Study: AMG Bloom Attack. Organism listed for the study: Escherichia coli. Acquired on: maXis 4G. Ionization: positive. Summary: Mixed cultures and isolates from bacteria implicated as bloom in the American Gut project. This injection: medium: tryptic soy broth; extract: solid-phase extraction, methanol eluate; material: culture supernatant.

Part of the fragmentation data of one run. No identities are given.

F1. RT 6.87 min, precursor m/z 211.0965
86.0773 125
98.0359 179
114.0626 66
140.1110 38
153.0330 69
154.0376 45
155.1204 34
168.0273 31
183.1077 103
211.0969 999

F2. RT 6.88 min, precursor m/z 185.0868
79.0367 154
114.9345 304
131.0690 168
132.9365 164
140.0823 259
158.1006 182
161.9338 336
162.9337 204
163.0303 204
185.0863 999

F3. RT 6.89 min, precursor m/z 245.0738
83.0663 107
86.0397 103
120.0543 299
124.0614 195
154.0390 147
206.0989 151
212.0971 118
221.0993 236
229.8495 118
245.0760 999

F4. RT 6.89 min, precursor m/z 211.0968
86.0764 160
97.0460 19
98.0350 80
111.9019 23
114.0687 20
154.0372 80
166.0827 22
183.1104 84
195.0782 26
211.0964 999

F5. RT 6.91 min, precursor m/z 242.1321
84.0609 192
112.0514 92
113.0056 91
141.0681 130
169.0591 54
181.0574 68
197.1195 108
225.1098 907
226.1053 61
242.1317 999

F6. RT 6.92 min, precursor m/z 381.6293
91.0332 277
119.0221 220
129.0729 233
136.0435 999
147.0127 97
215.0916 487
239.0934 277
240.0815 149
292.0734 123
343.1593 118

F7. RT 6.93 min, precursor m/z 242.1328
112.0496 146
113.0826 72
120.0494 62
141.0711 180
152.1068 70
181.0579 84
197.1174 103
225.1113 686
226.1109 127
242.1334 999

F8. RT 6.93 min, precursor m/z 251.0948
86.0763 91
110.0459 411
111.0433 172
166.0182 93
171.0827 61
178.0918 66
195.0740 56
223.1081 104
233.0269 70
251.0957 999

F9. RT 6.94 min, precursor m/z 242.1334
84.0599 164
86.0768 133
120.0462 75
141.0674 109
152.1082 63
180.1006 44
197.1150 89
225.1093 717
226.1116 83
242.1318 999

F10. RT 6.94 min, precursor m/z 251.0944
86.0782 53
110.0481 184
138.0327 57
166.0260 91
178.0920 89
190.0918 55
195.0638 52
211.0977 53
223.1052 99
251.0945 999

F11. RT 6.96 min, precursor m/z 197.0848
92.9376 44
112.0856 31
120.0608 31
124.0830 33
126.0544 51
148.9296 33
154.0379 101
161.0777 36
169.0975 197
197.0863 999

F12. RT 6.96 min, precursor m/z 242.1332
84.0638 93
85.0204 77
86.0816 55
113.0811 77
120.0511 146
141.0694 235
153.0694 71
214.0718 65
225.1118 999
242.1342 779

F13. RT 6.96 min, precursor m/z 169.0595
82.9268 45
98.0373 136
128.0263 60
129.0858 58
141.0826 71
169.0605 999

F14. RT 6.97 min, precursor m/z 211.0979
86.0767 228
98.0366 90
114.0644 29
123.0910 25
138.0968 45
154.0392 56
155.1226 27
167.0887 23
183.1074 74
211.0970 999

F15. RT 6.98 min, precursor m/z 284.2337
86.0801 80
95.0639 71
97.0818 71
102.0628 62
158.9348 85
210.8347 66
228.8181 71
229.8343 66
249.8000 66
284.2349 999

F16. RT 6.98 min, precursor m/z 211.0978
86.0752 103
97.0747 23
98.0383 45
114.0579 46
153.0372 19
154.0427 44
165.1031 15
167.1140 16
183.1051 56
211.0977 999

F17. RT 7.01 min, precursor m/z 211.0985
86.0768 157
98.0378 116
122.0576 25
123.0708 27
138.0983 42
153.0299 45
154.0389 92
170.1523 27
183.1089 97
211.0974 999

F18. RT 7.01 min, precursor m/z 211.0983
86.0750 177
98.0385 48
114.0666 142
127.0977 34
138.0982 39
154.0388 104
169.0641 35
183.1108 197
188.0141 37
211.0985 999

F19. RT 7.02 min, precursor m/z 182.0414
110.0433 100
111.0572 85
125.0846 85
127.0967 85
138.0171 85
140.9281 116
153.1066 363
156.0858 85
161.9277 113
182.0415 999

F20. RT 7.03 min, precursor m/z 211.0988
86.0771 156
87.0806 19
98.0372 153
114.0627 40
138.0987 102
154.0396 41
164.0790 24
169.0693 28
183.1057 69
211.0979 999

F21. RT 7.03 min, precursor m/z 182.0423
84.0168 81
113.0449 188
116.0511 145
138.0320 141
138.0605 158
141.0467 77
153.1054 346
164.0331 138
175.9013 71
182.0419 999

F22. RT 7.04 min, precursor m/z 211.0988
86.0765 237
97.0459 25
98.0349 44
114.0627 23
140.1130 20
154.0372 65
155.1204 23
166.0854 21
183.1081 44
211.0985 999

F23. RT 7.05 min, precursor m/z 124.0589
80.0417 73
83.0418 79
106.0474 179
115.9389 57
124.0594 999

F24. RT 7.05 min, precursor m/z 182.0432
110.0415 106
127.0936 136
135.0414 119
137.0923 145
140.0394 272
153.1071 251
155.0903 179
164.0368 149
165.0699 136
182.0422 999

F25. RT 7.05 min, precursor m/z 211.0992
86.0756 109
98.0371 40
138.0870 26
140.1105 31
154.0383 65
166.0761 40
168.1082 25
183.1100 70
199.0534 23
211.0984 999

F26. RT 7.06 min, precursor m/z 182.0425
101.9263 92
108.0576 99
114.9325 102
138.0384 169
153.1053 127
156.0764 109
161.0078 113
164.0357 374
169.0067 106
182.0419 999

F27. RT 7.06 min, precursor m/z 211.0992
86.0759 147
87.0887 21
98.0378 105
114.0687 22
137.0384 28
154.0424 31
183.1127 31
185.1292 25
194.0939 21
211.0990 999

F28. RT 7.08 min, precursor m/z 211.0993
86.0786 183
87.0802 59
92.9286 21
98.0362 144
114.0693 22
154.0433 68
165.0417 22
183.1106 143
200.1978 32
211.1000 999

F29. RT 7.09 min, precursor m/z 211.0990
80.0305 25
86.0763 287
98.0394 76
114.0648 129
138.0971 84
153.0345 48
154.0445 36
155.1105 27
183.1079 65
211.1000 999

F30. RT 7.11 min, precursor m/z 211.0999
86.0776 262
87.0813 24
98.0384 130
99.0418 30
138.0982 96
154.0447 48
155.0480 34
155.1210 54
183.1077 79
211.1009 999

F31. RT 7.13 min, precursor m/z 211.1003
84.0623 30
86.0774 105
87.0830 41
98.0383 95
113.0152 48
138.1001 66
154.0421 63
155.1237 42
183.1107 104
211.0999 999

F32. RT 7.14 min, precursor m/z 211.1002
81.0500 11
86.0772 187
98.0400 54
129.0784 11
138.0930 29
154.0415 38
183.1105 87
184.1133 13
205.0661 18
211.0992 999

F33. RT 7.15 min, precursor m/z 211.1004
86.0766 138
98.0391 34
114.0676 61
127.0640 17
138.0230 26
154.0423 57
167.1167 41
169.0759 18
183.1095 93
211.1005 999

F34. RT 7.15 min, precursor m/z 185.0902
86.0778 266
116.9592 131
130.9222 135
133.9452 126
135.9413 191
140.0828 177
142.9571 131
157.0972 345
158.1044 103
185.0880 999

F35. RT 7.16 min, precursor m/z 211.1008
86.0767 120
98.0378 84
114.0678 49
127.0616 29
138.0992 38
154.0355 79
168.0485 21
183.1173 25
194.0115 21
211.1012 999

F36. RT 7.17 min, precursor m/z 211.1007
86.0770 193
87.0812 37
98.0386 34
114.0674 57
136.0791 28
140.1148 44
154.0442 39
155.1233 82
183.1114 114
211.1014 999

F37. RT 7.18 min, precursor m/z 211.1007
86.0389 20
86.0786 172
87.0786 40
98.0409 63
138.0986 22
153.0328 32
154.0447 89
155.1331 23
183.1110 79
211.1015 999

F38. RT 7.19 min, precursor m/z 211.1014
86.0782 172
94.0489 17
98.0410 18
114.0662 39
138.0989 30
154.0484 87
155.1230 26
166.0925 25
183.1094 34
211.1007 999

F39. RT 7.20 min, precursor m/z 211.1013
86.0778 222
98.0394 84
114.0717 47
138.0987 46
154.0388 103
166.1082 22
183.1098 51
194.0793 24
203.0863 22
211.1012 999

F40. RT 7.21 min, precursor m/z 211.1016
86.0787 231
87.0816 27
93.0136 23
98.0373 39
114.0702 18
122.0571 26
154.0454 83
183.1116 108
184.1207 18
211.1026 999

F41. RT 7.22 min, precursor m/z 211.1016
84.9424 12
86.0790 141
98.0376 31
114.0677 33
138.0954 17
154.0406 21
155.1177 13
168.1039 13
183.1128 44
211.1015 999

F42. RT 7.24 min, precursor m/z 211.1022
86.0774 203
98.0414 169
114.0595 24
114.0724 27
126.0466 25
138.0971 80
154.0410 56
155.1257 33
183.1120 119
211.1018 999

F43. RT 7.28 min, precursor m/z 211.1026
86.0788 103
97.0416 16
98.0387 31
114.0662 27
115.0695 16
154.0410 36
183.1148 90
194.0792 16
195.0788 17
211.1041 999

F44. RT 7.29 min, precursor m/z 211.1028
86.0769 170
98.0390 13
113.0904 20
114.0674 32
119.9182 13
138.1009 23
140.1157 20
153.0370 13
183.1113 81
211.1033 999

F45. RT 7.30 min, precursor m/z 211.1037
86.0789 177
87.0782 41
98.0383 45
114.0696 54
138.0946 57
141.0228 21
154.0447 37
155.0490 22
183.1134 25
211.1039 999

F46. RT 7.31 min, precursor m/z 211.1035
86.0774 153
98.0411 87
99.0385 44
99.0610 30
114.0687 63
139.0902 29
154.0413 39
155.1284 37
183.1118 70
211.1041 999

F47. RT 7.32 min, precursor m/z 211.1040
84.0639 15
86.0783 155
98.0402 39
114.0688 23
140.1147 14
154.0418 40
167.1151 15
183.1122 82
194.0818 13
211.1036 999

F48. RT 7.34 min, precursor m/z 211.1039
79.0350 30
86.0786 210
97.0359 18
98.0398 85
127.0607 23
138.1029 69
153.0377 44
154.0455 73
183.1160 91
211.1036 999

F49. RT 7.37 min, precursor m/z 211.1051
86.0800 281
98.0414 100
114.0697 58
138.1022 32
139.1110 40
154.0426 120
155.1227 35
168.0991 54
183.1154 59
211.1055 999

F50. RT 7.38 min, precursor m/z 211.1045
86.0800 274
92.0382 33
98.0411 88
114.0693 74
121.0786 33
138.1030 62
153.0698 37
154.0449 111
156.1241 40
211.1042 999

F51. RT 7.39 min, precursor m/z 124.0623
79.0401 65
97.0094 56
115.9426 163
119.9347 47
124.0631 999

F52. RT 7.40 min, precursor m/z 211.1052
86.0784 102
98.0421 22
114.0677 85
138.1041 101
154.0425 72
168.0469 37
172.0705 25
183.1140 100
194.0745 23
211.1055 999

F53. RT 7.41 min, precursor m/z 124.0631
83.0446 61
84.0469 53
105.0458 65
106.0545 53
124.0643 999

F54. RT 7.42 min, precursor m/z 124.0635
79.0380 104
83.0522 76
106.0555 104
108.0253 73
124.0639 999

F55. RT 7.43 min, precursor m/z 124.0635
109.0666 78
122.0719 92
124.0644 999

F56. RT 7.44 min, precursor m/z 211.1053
86.0797 263
98.0417 80
138.1027 78
149.0958 30
154.0452 75
155.0523 26
166.0248 25
183.1181 102
194.0818 25
211.1045 999

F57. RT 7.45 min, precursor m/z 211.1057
86.0798 226
98.0428 66
114.0673 37
115.0707 27
138.1041 45
153.0375 47
154.0468 42
183.1165 33
184.1132 21
211.1052 999

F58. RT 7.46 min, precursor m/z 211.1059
86.0791 107
98.0413 110
112.0569 23
114.0667 40
138.1004 68
154.0427 67
157.1156 19
167.1181 24
183.1187 77
211.1070 999

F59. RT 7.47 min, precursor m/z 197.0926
98.0396 90
113.0159 36
124.0941 62
137.0794 39
141.1127 205
154.0447 118
154.0739 39
169.1082 52
180.0662 59
197.0932 999

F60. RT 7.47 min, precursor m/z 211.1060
86.0800 157
110.0504 24
114.0665 59
138.1013 94
154.0447 86
155.1267 40
167.0675 31
183.1189 52
184.1127 27
211.1053 999

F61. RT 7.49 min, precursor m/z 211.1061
86.0795 127
98.0407 44
134.0516 18
138.0998 34
140.1159 21
154.0432 70
155.0623 17
183.0460 17
183.1189 72
211.1062 999

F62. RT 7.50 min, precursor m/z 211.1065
86.0789 240
87.0836 30
98.0425 58
114.0698 34
138.0979 30
154.0433 83
155.1250 70
166.0786 33
183.1130 110
211.1064 999

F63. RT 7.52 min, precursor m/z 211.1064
86.0803 63
98.0420 73
138.0973 44
139.1037 32
154.0438 101
155.0459 40
155.1294 46
183.1172 144
184.1188 34
211.1069 999

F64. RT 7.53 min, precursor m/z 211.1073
86.0812 137
98.0412 121
114.0717 50
141.9549 25
154.0472 76
155.1241 41
183.1153 77
193.0999 28
195.0611 38
211.1080 999

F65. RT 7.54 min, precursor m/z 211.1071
86.0784 214
98.0431 31
114.0710 69
123.0935 16
125.0718 19
138.1018 45
151.0852 16
154.0468 66
183.1165 111
211.1067 999

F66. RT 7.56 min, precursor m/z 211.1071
86.0430 22
86.0805 148
87.0834 21
91.0615 23
98.0392 40
138.1038 100
139.1022 23
154.0470 93
183.1151 60
211.1073 999

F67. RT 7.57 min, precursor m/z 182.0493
86.0787 130
135.0652 111
138.0587 200
139.9977 118
153.0790 118
153.1131 285
163.1202 118
164.0438 170
165.0468 130
182.0471 999

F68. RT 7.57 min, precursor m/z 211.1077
86.0799 118
98.0420 100
114.0701 61
138.1055 43
143.9719 32
154.0513 72
166.0979 36
183.1196 77
194.0833 29
211.1074 999

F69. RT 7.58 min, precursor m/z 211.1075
86.0813 171
98.0392 42
114.0684 54
151.0550 24
154.0455 102
155.1258 40
156.1175 26
183.1262 29
185.1353 37
211.1079 999

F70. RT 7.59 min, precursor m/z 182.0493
109.0552 70
130.0412 72
136.0567 89
137.0731 72
138.0432 61
153.1093 142
153.9341 75
164.0430 515
177.9263 64
182.0507 999

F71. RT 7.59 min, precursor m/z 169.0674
86.0774 110
95.0567 87
113.0872 163
123.0687 64
151.0691 87
157.0046 114
169.0695 999

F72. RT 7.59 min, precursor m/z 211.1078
84.0726 25
86.0776 103
95.0681 24
98.0426 49
138.1011 33
153.0415 28
154.0497 48
170.0429 26
183.1225 34
211.1084 999

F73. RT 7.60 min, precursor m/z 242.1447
84.0651 106
85.0256 64
86.0818 165
113.0143 90
113.0861 124
120.0594 60
141.0777 196
197.1281 115
225.1204 626
242.1442 999

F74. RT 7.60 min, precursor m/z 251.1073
86.0842 42
110.0522 442
121.0275 74
123.0356 46
163.0315 46
178.1028 243
194.0916 105
211.0851 56
223.1221 167
251.1080 999

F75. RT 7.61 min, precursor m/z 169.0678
82.0497 34
98.0442 124
133.0443 71
141.0792 108
142.0811 71
151.0555 55
160.9790 85
169.0671 999

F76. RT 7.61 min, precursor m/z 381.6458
129.0787 314
136.0508 999
147.0176 146
181.0681 270
215.1041 382
239.1119 226
257.1222 192
291.1235 214
292.0777 230
367.1476 170

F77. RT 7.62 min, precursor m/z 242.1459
84.0649 282
85.0346 59
113.0127 102
113.0879 75
129.0795 66
141.0761 290
197.1338 225
225.1233 999
226.1162 63
242.1461 633

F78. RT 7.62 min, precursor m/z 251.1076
85.0617 36
110.0514 90
125.0457 40
156.0447 46
164.0492 37
166.0311 74
178.0554 37
178.1024 113
223.1173 114
251.1085 999

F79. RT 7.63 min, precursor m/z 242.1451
85.0679 72
96.0714 62
105.0507 89
136.0280 69
141.0789 367
157.0666 62
170.0785 77
197.1211 91
225.1213 520
242.1462 999

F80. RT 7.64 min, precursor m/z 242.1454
84.0807 93
86.0816 81
113.0915 84
133.9563 81
141.0795 174
195.0779 93
215.1189 93
225.0795 174
225.1218 835
242.1478 999

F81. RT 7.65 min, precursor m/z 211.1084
85.0137 29
86.0812 81
98.0414 122
110.0393 21
138.1033 131
154.0465 124
165.1165 24
183.1191 24
195.1083 23
211.1088 999

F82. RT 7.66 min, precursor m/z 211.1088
86.0814 120
87.0407 16
98.0431 23
110.0474 25
138.0986 36
140.1330 21
154.0466 37
167.1331 18
183.1103 64
211.1083 999

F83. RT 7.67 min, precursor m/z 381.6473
91.0409 201
129.0795 379
136.0511 999
147.0197 198
215.1023 598
217.1055 131
239.1059 144
257.1141 171
292.0844 141
373.1387 164

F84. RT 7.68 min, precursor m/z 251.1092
86.0828 24
110.0527 234
111.0532 46
166.0374 40
178.1021 85
205.1086 28
211.1130 26
223.1138 81
234.0850 33
251.1093 999

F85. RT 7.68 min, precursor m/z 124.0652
83.0444 103
103.0414 103
106.0533 77
124.0646 999

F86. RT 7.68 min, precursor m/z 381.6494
91.0412 143
136.0522 999
167.0532 150
181.0686 271
186.8584 136
215.1026 380
240.0946 285
257.0930 153
283.1104 136
292.0838 143

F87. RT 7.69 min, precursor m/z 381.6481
129.0817 373
136.0518 999
137.0556 560
147.0154 242
181.0688 414
215.1001 164
239.1112 194
240.0939 172
300.1353 184
373.1441 237

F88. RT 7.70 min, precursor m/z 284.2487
86.0825 119
131.0710 115
153.0044 115
217.0430 86
220.1124 104
220.8293 86
233.8727 104
238.8305 90
261.8466 248
284.2474 999

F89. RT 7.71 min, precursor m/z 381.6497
84.0658 196
119.0289 175
129.0786 181
136.0526 999
137.0532 243
215.1021 225
239.0997 222
240.0943 208
292.0804 273
373.1513 184

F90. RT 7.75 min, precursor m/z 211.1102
86.0798 183
98.0413 53
114.0740 40
138.1065 68
139.9427 34
142.0396 39
154.0457 92
165.1061 34
183.1210 90
211.1103 999

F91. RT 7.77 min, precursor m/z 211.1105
84.0297 27
86.0822 214
98.0418 44
138.1053 47
166.0462 28
166.0928 30
181.0031 35
183.1204 47
193.0474 31
211.1103 999

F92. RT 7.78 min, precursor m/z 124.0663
81.0562 52
83.0476 65
92.9377 43
96.0629 58
105.0514 65
116.9596 60
124.0669 999

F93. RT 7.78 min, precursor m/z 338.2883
83.0728 195
97.0812 257
100.0574 148
111.1018 178
163.1225 152
205.1581 185
303.2607 142
321.2696 139
322.2714 158
338.2900 999

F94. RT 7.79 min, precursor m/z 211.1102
86.0816 324
98.0430 60
114.0698 37
116.0657 39
138.1061 100
154.0517 66
155.1276 47
168.1091 38
183.1233 106
211.1104 999

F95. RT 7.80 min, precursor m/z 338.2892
111.0543 201
114.0749 185
245.0961 152
282.2366 169
303.2652 185
304.2646 173
305.1434 160
321.2687 152
322.2650 297
338.2904 999

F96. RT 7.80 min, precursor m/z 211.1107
86.0818 129
98.0433 78
115.0668 26
138.1047 106
140.1194 32
154.0503 54
155.1147 42
183.1213 156
184.1248 39
211.1102 999

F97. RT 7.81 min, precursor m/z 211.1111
84.0669 44
86.0837 94
98.0427 118
110.0420 95
114.0708 42
127.0647 38
154.0472 38
183.1199 98
184.1188 39
211.1091 999

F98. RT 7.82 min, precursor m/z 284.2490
83.0706 107
85.0869 96
95.0726 92
99.0023 92
121.0823 78
130.1029 63
147.0556 107
228.8545 70
282.2281 63
284.2485 999

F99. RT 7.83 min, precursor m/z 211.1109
86.0829 170
87.0845 19
98.0441 29
154.0526 47
155.1241 32
168.1085 32
183.1173 81
185.1059 20
189.0765 25
211.1100 999

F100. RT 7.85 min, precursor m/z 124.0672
79.8872 30
83.0460 60
115.9447 108
124.0671 999
